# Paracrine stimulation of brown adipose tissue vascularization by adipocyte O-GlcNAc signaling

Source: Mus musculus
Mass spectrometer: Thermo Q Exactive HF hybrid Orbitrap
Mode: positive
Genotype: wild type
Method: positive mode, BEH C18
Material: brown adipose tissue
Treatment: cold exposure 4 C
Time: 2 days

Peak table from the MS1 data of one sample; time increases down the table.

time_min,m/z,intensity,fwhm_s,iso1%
0.72,273.989,4.4e5,5,-
0.72,145.503,3.3e5,4,-
0.73,104.053,3.6e6,5,4
0.73,119.049,1.2e6,4,-
0.73,137.517,6.3e5,5,-
0.73,136.498,5.9e5,6,-
0.73,151.058,5.5e5,4,-
0.73,275.073,4.5e5,2,-
0.73,269.054,4.0e5,6,-
0.73,286.097,3.8e5,4,-
0.74,192.980,3.4e6,7,5
0.74,239.021,1.9e6,6,-
0.74,112.028,1.8e6,6,-
0.74,209.060,1.4e6,6,-
0.74,184.095,8.8e5,4,-
0.74,241.022,4.8e5,6,-
0.74,115.956,4.2e5,7,-
0.75,175.002,3.7e6,8,6
0.75,191.972,3.6e6,10,5
0.75,159.028,2.6e6,6,8
0.75,163.018,5.4e5,7,-
0.75,121.015,5.2e5,4,-
0.75,200.069,4.2e5,5,-
0.75,154.038,3.7e5,6,-
0.76,128.951,1.2e6,3,-
0.76,145.966,4.8e5,8,-
0.76,196.976,4.5e5,6,-
0.77,295.066,7.3e5,7,-
0.77,95.523,3.9e5,7,-
0.78,125.986,6.8e5,9,-
0.78,295.056,3.3e5,5,-
0.79,326.108,3.2e6,4,12
0.79,348.090,7.7e5,4,-
0.79,364.064,4.5e5,4,-
0.79,125.039,3.9e5,7,-
0.80,290.087,8.8e5,5,11
0.80,210.960,8.4e5,10,-
0.80,308.098,6.9e5,5,13
0.80,110.009,3.4e5,8,-
0.80,140.962,3.4e5,8,-
0.81,113.964,2.1e6,8,3
0.81,182.985,1.4e6,9,-
0.81,120.102,1.4e6,6,-
0.81,73.065,1.4e6,19,-
0.81,126.972,1.2e6,5,-
0.81,184.986,1.1e6,8,6
0.81,158.998,3.5e5,7,-
0.82,128.951,2.3e6,6,3
0.82,96.961,1.1e6,7,-
0.82,142.967,1.0e6,7,-
0.82,97.969,9.2e5,9,-
0.82,260.053,6.6e5,4,-
0.82,274.069,5.4e5,4,-
0.82,98.962,3.7e5,8,-
0.83,178.071,9.4e5,4,-
0.83,310.113,7.7e5,14,13
0.83,190.988,5.7e5,7,-
0.84,114.972,1.3e6,8,-
0.84,159.969,1.0e6,8,-
0.84,170.982,8.0e5,7,-
0.84,131.951,4.5e5,8,-
0.85,98.984,2.2e6,2,-
0.85,143.959,9.6e5,8,-
0.85,84.960,9.5e5,8,-
0.85,149.961,7.1e5,7,-
0.85,158.962,5.6e5,6,-
0.85,116.972,5.2e5,8,-
0.85,184.028,3.3e5,4,-
0.86,160.133,3.9e6,4,9
0.86,248.113,6.5e5,5,11
0.86,123.053,6.3e5,9,-
0.86,255.065,5.8e5,4,-
0.86,259.094,3.5e5,2,-
0.87,196.961,1.3e6,2,-
0.87,335.074,1.2e6,4,12
0.87,277.103,6.7e5,3,-
0.87,332.074,4.6e5,5,-
0.87,318.058,4.5e5,6,-
0.87,238.038,4.0e5,4,-
0.87,312.086,3.3e5,4,-
0.88,261.037,4.9e6,2,-
0.88,207.006,4.7e6,2,-
0.88,127.039,3.3e6,2,-
0.88,233.946,1.2e6,4,-
0.88,193.930,9.4e5,8,-
0.88,224.949,8.4e5,4,-
0.88,389.096,6.2e5,4,-
0.88,219.098,5.1e5,4,-
0.88,238.928,4.0e5,7,-
0.88,362.085,3.3e5,5,-
0.89,275.053,5.0e6,4,9
0.89,157.011,3.9e6,3,4
0.89,109.029,3.7e6,2,-
0.89,198.043,2.1e6,4,-
0.89,204.123,1.4e6,3,-
0.89,321.962,8.7e5,3,-
0.89,383.894,8.2e5,5,-
0.89,241.927,8.0e5,8,-
0.89,285.917,7.2e5,5,-
0.89,286.925,5.1e5,4,-
0.89,291.907,3.6e5,7,-
0.89,172.985,3.6e5,3,-
0.90,89.023,2.2e6,4,-
0.90,233.006,1.0e6,4,-
0.90,135.029,8.5e5,3,-
0.90,127.039,4.2e6,3,6
0.90,225.016,4.2e6,5,7
0.90,192.087,3.1e6,3,8
0.90,283.019,2.2e6,5,8
0.90,298.993,1.0e6,5,-
0.90,338.031,7.3e5,5,-
0.90,509.903,7.2e5,7,45
0.90,303.048,6.6e5,5,-
0.90,140.995,6.4e5,5,-
0.90,481.872,5.8e5,4,-
0.90,191.032,5.2e5,6,-
0.90,71.013,4.1e5,3,-
0.90,535.083,3.4e5,4,-
0.91,219.005,2.0e6,5,8
0.91,445.827,1.9e6,6,38
0.91,521.068,1.9e6,4,19
0.91,273.037,1.8e6,5,7
0.91,237.016,1.7e6,5,10
0.91,120.966,1.1e6,7,-
0.91,359.014,7.1e5,4,-
0.91,503.057,6.7e5,4,-
0.91,641.781,6.3e5,4,-
0.91,116.995,6.0e5,5,-
0.91,198.966,5.7e5,4,-
0.91,543.804,5.5e5,5,-
0.91,99.988,5.3e5,5,-
0.91,378.116,4.5e5,4,-
0.91,341.003,3.9e5,4,-
0.91,110.032,3.7e5,5,-
0.91,430.862,3.2e5,5,-
0.92,416.873,3.9e5,6,-
0.93,247.058,2.8e6,5,6
0.93,157.011,2.1e6,3,-
0.93,145.050,8.5e5,7,-
0.93,348.857,6.4e5,7,-
0.93,118.050,5.5e5,4,-
0.93,250.880,3.5e5,8,-
0.94,173.021,1.2e6,5,-
0.94,347.849,6.3e5,6,-
0.94,267.883,3.5e5,7,-
0.95,204.123,4.4e6,7,10
0.95,383.085,1.4e6,5,14
0.95,215.912,6.2e5,8,-
0.95,136.062,5.0e5,4,-
0.95,158.118,4.2e5,7,-
0.95,281.899,3.7e5,7,-
0.95,136.931,3.7e5,8,-
0.95,290.087,3.7e5,5,-
0.95,349.067,3.6e5,4,-
0.95,201.933,3.3e5,8,-
0.95,215.948,3.3e5,8,-
0.96,169.036,3.6e6,4,6
0.96,326.108,1.1e6,4,15
0.96,229.927,8.8e5,8,-
0.96,397.076,7.8e5,9,13
0.96,97.029,7.3e5,5,-
0.96,308.097,3.9e5,4,-
0.97,324.059,2.8e6,3,11
0.97,185.031,5.7e5,4,-
0.97,284.053,5.6e5,5,-
0.97,302.064,5.6e5,5,-
0.97,305.047,5.4e5,5,-
0.97,112.051,5.0e5,4,-
0.97,221.059,3.5e5,4,-
0.97,131.951,3.3e5,4,-
0.97,189.087,3.2e5,4,-
0.98,133.032,4.5e6,8,-
0.98,163.977,1.2e6,5,-
0.99,207.967,7.3e5,4,-
0.99,339.904,6.5e5,4,-
0.99,287.933,3.4e5,4,-
1.00,104.107,1.1e6,9,-
1.00,189.956,8.4e5,5,-
1.00,190.964,7.4e5,4,-
1.00,242.935,5.1e5,4,-
1.00,277.972,4.4e5,4,-
1.00,221.982,3.7e5,4,-
1.00,226.963,3.7e5,4,-
1.01,138.049,4.8e6,5,2
1.01,102.128,2.5e6,3,7
1.01,233.982,2.2e6,3,6
1.01,138.043,1.3e6,3,6
1.01,332.562,1.3e6,3,25
1.01,224.128,1.1e6,5,12
1.01,331.959,7.6e5,3,-
1.01,174.992,6.9e5,5,-
1.01,205.987,5.1e5,3,-
1.01,205.029,4.1e5,3,-
1.01,259.094,1.7e6,4,15
1.01,87.044,1.4e6,3,-
1.01,273.084,1.1e6,3,10
1.01,286.097,8.7e5,3,13
1.01,159.028,6.3e5,4,-
1.01,280.139,4.2e5,11,-
1.01,180.935,4.1e5,3,-
1.02,138.049,4.5e6,3,2
1.02,155.011,6.5e5,5,-
1.02,269.959,3.6e5,3,-
1.03,318.120,5.7e5,6,16
1.03,220.082,5.3e5,3,-
1.03,182.104,4.0e5,6,-
1.04,233.113,5.7e5,6,13
1.05,148.043,2.5e6,4,5
1.05,131.034,1.3e6,4,5
1.05,85.029,5.6e5,5,-
1.06,262.165,3.7e6,13,13
1.06,166.053,1.5e6,4,6
1.07,344.091,4.4e5,3,16
1.08,154.038,4.3e5,5,-
1.09,234.097,9.9e5,4,11
1.10,87.044,2.5e6,5,-
1.11,360.105,3.3e5,5,14
1.12,165.055,1.9e6,5,-
1.12,290.135,6.3e5,4,10
1.13,130.050,1.3e6,2,-
1.14,131.930,8.6e5,12,-
1.14,366.096,6.7e5,4,14
1.14,172.957,5.9e5,11,-
1.14,194.118,5.9e5,9,-
1.15,245.077,1.4e6,5,10
1.15,193.068,3.8e5,4,13
1.15,267.059,3.5e5,5,12
1.16,113.035,4.4e6,2,4
1.16,87.044,3.5e6,4,5
1.16,208.064,5.4e5,11,-
1.16,204.063,3.9e5,6,7
1.17,165.055,3.9e6,5,10
1.17,136.076,3.1e6,5,8
1.17,132.102,1.6e6,2,-
1.17,123.044,1.1e6,6,9
1.17,84.045,8.3e5,3,-
1.17,147.044,5.5e5,6,11
1.17,119.049,5.4e5,5,10
1.17,74.060,4.2e5,15,-
1.17,152.032,3.4e5,3,-
1.17,260.993,3.3e5,4,-
1.19,248.149,5.0e6,11,12
1.19,128.951,1.4e6,8,-
1.19,278.573,9.3e5,6,20
1.19,126.972,7.2e5,5,-
1.19,162.076,5.5e5,4,-
1.20,348.070,1.0e6,6,13
1.20,143.959,6.1e5,4,-
1.21,113.964,1.3e6,5,-
1.21,351.527,9.2e5,4,26
1.21,335.043,3.5e5,2,-
1.22,334.043,1.2e6,3,21
1.22,76.770,1.2e6,3,-
1.22,114.972,1.1e6,7,-
1.22,333.539,1.0e6,4,17
1.22,326.057,1.0e6,3,-
1.22,142.967,8.3e5,26,-
1.22,469.102,8.0e5,4,40
1.22,311.544,7.8e5,3,20
1.22,352.526,4.5e5,4,-
1.22,281.247,4.4e5,131,28
1.22,76.895,4.2e5,3,-
1.22,319.062,4.2e5,3,23
1.22,275.567,4.1e5,3,-
1.22,484.117,4.0e5,3,-
1.22,382.527,4.0e5,4,-
1.22,193.930,4.0e5,15,-
1.22,309.079,4.0e5,3,-
1.22,224.949,3.6e5,12,-
1.22,339.056,3.5e5,3,-
1.23,325.043,4.0e6,9,9
1.23,172.061,8.6e5,4,-
1.23,212.053,6.5e5,5,-
1.23,235.129,4.3e5,5,-
1.23,97.029,4.0e5,13,-
1.23,148.061,3.6e5,6,-
1.24,76.769,1.3e6,3,-
1.24,321.165,1.2e6,3,15
1.27,152.057,3.5e5,17,-
1.29,364.065,3.3e6,17,12
1.29,291.951,1.8e6,8,8
1.29,113.964,1.4e6,5,-
1.30,215.016,1.0e6,6,6
1.30,139.003,7.1e5,7,7
1.30,210.061,5.8e5,6,-
1.30,219.967,3.6e5,8,-
1.31,129.018,9.7e5,6,6
1.31,159.969,9.4e5,28,-
1.31,175.024,6.0e5,6,8
1.31,147.029,5.3e5,8,-
1.33,143.959,7.4e5,14,-
1.33,127.037,6.0e5,13,-
1.35,163.977,1.4e6,18,-
1.35,149.961,8.3e5,13,-
1.36,141.959,4.3e6,20,-
1.36,123.055,2.6e6,3,-
1.36,128.951,1.7e6,9,-
1.39,87.044,1.3e6,9,-
1.39,299.969,9.1e5,9,7
1.40,335.166,9.6e5,11,-
1.40,300.977,3.6e5,9,-
1.41,127.016,1.7e6,10,-
1.41,223.034,1.2e6,9,-
1.41,133.099,7.2e5,7,-
1.41,90.055,5.4e5,6,-
1.41,154.048,3.2e5,5,-
1.42,204.980,9.6e5,13,-
1.42,203.972,9.5e5,13,6
1.43,221.982,3.7e5,13,-
1.45,87.044,1.7e6,5,5
1.45,262.013,3.5e5,7,-
1.46,123.055,2.2e6,4,-
1.46,242.982,1.9e6,5,6
1.46,134.108,7.4e5,7,12
1.46,246.110,5.7e5,10,10
1.46,233.982,5.3e5,5,-
1.46,401.097,4.2e5,9,-
1.47,424.102,1.0e6,13,18
1.48,132.111,6.6e5,2,-
1.48,133.100,6.3e5,3,-
1.48,132.092,5.5e5,5,-
1.48,132.093,4.3e5,3,-
1.49,269.088,5.0e6,22,-
1.49,87.100,1.8e6,13,-
1.49,549.100,1.1e6,6,17
1.49,143.959,7.3e5,4,-
1.51,114.972,8.8e5,2,-
1.51,349.041,4.6e5,6,-
1.51,257.248,4.4e5,114,-
1.52,128.951,1.6e6,3,-
1.53,141.959,4.3e6,2,-
1.53,114.972,9.2e5,4,-
1.53,97.028,6.0e5,11,-
1.53,223.523,4.8e5,11,-
1.53,214.518,3.6e5,13,-
1.53,153.066,3.5e5,9,-
1.54,697.101,3.5e6,9,21
1.54,350.052,7.7e5,12,-
1.54,268.104,7.6e5,8,15
1.54,87.262,4.9e5,11,-
1.54,87.263,3.4e5,11,-
1.54,433.992,3.3e5,13,-
1.55,158.962,7.1e5,22,-
1.56,73.065,1.1e6,5,-
1.56,368.028,3.5e5,9,-
1.58,123.055,1.9e6,2,-
1.58,375.510,1.6e6,10,34
1.58,447.972,1.2e6,13,-
1.58,480.149,7.8e5,11,20
1.58,233.067,5.0e5,11,13
1.58,549.535,4.3e5,7,50
1.59,141.959,4.2e6,3,-
1.59,128.951,1.5e6,4,-
1.59,351.058,9.8e5,11,-
1.60,176.038,8.2e5,7,-
1.61,136.124,2.2e6,2,10
1.61,617.135,3.6e5,13,-
1.62,218.139,1.7e6,12,13
1.64,141.959,5.0e6,5,-
1.64,136.124,1.8e6,3,-
1.68,128.951,2.2e6,5,-
1.68,126.972,9.8e5,90,-
1.68,96.961,9.3e5,93,-
1.72,537.170,1.9e6,6,21
1.73,118.086,3.0e6,17,-
1.73,182.985,1.3e6,71,6
1.73,143.959,1.1e6,21,-
1.73,294.155,1.0e6,30,-
1.73,142.967,9.8e5,72,3
1.73,138.043,8.5e5,17,5
1.73,314.146,4.1e5,8,11
1.73,291.070,3.8e5,8,14
1.74,257.070,4.8e5,6,23
1.74,139.963,4.3e5,487,-
1.77,107.052,9.3e5,6,3
1.77,186.981,4.5e5,155,-
1.77,283.042,3.3e5,7,-
1.78,194.941,7.8e5,11,-
1.78,116.053,3.7e5,11,-
1.79,232.980,8.4e5,11,6
1.80,223.980,9.5e5,10,4
1.80,208.957,4.2e5,10,-
1.80,209.964,4.1e5,11,-
1.82,98.984,3.1e6,2,-
1.83,98.984,3.2e6,5,-
1.84,128.951,2.7e6,10,-
1.86,98.984,3.1e6,3,-
1.86,149.961,1.4e6,19,-
1.91,118.086,2.8e6,4,-
1.92,143.959,8.9e5,2,-
1.94,141.959,5.0e6,2,-
1.95,128.951,3.1e6,7,-
1.95,98.984,2.9e6,6,-
1.97,204.123,3.7e5,28,10
1.98,98.984,2.7e6,4,-
1.98,118.086,2.6e6,5,-
1.98,114.972,1.4e6,62,3
1.99,159.969,1.9e6,47,4
1.99,143.959,9.2e5,6,-
1.99,170.982,6.8e5,88,-
